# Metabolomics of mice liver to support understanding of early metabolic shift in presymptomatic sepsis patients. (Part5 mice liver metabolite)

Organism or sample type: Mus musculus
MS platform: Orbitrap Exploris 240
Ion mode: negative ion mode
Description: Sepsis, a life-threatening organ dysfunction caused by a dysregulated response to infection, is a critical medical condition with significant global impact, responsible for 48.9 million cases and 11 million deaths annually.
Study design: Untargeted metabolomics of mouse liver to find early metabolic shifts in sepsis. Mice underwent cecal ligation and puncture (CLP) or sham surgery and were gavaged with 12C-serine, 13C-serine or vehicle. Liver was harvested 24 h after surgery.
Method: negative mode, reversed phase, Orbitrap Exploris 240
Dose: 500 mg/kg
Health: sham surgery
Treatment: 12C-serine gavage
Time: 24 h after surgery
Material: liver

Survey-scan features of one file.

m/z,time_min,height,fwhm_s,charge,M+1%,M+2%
403.850,12.32,3.5e4,7,-,-,-
246.908,12.32,3.2e4,6,-,-,-
507.876,12.32,3.1e4,9,-,-,-
624.756,12.34,3.5e4,14,-,-,-
468.817,12.34,3.0e4,11,-,-,-
223.901,12.35,1.3e5,14,-,-,-
235.827,12.35,3.2e4,7,-,-,-
557.814,12.35,3.2e4,13,-,-,-
75.009,12.35,3.0e4,6,-,-,-
248.922,12.35,3.0e4,15,-,-,-
576.863,12.36,6.2e4,11,-,-,-
290.890,12.36,3.5e4,34,-,-,-
187.842,12.36,3.4e4,7,-,-,-
579.812,12.36,3.3e4,13,-,-,-
541.824,12.37,3.4e4,23,-,-,-
102.957,12.37,3.1e4,14,-,-,-
466.795,12.38,3.3e4,14,-,-,-
340.203,12.38,3.0e4,16,-,-,-
464.164,12.39,8.1e4,7,-,-,-
191.946,12.39,3.6e4,15,-,-,-
454.135,12.40,5.1e4,11,-,-,-
294.880,12.40,4.4e4,41,-,-,-
519.778,12.40,4.0e4,28,-,-,-
119.033,12.41,3.0e4,6,-,-,-
369.877,12.41,3.0e4,9,-,-,-
219.951,12.42,1.2e5,11,-,-,-
212.921,12.42,5.6e4,13,-,-,-
250.884,12.42,3.5e4,22,-,-,-
306.908,12.42,3.3e4,18,-,-,-
343.894,12.42,3.3e4,5,-,-,-
187.873,12.42,3.1e4,3,-,-,-
214.880,12.42,3.1e4,5,-,-,-
372.901,12.43,3.9e4,40,-,-,-
624.708,12.43,3.7e4,9,-,-,-
553.876,12.43,3.6e4,23,-,-,-
327.906,12.43,3.4e4,7,-,-,-
367.877,12.43,3.1e4,9,-,-,-
162.934,12.45,5.0e4,65,-,-,-
426.829,12.45,3.5e4,53,-,-,-
125.870,12.45,3.2e4,32,-,-,-
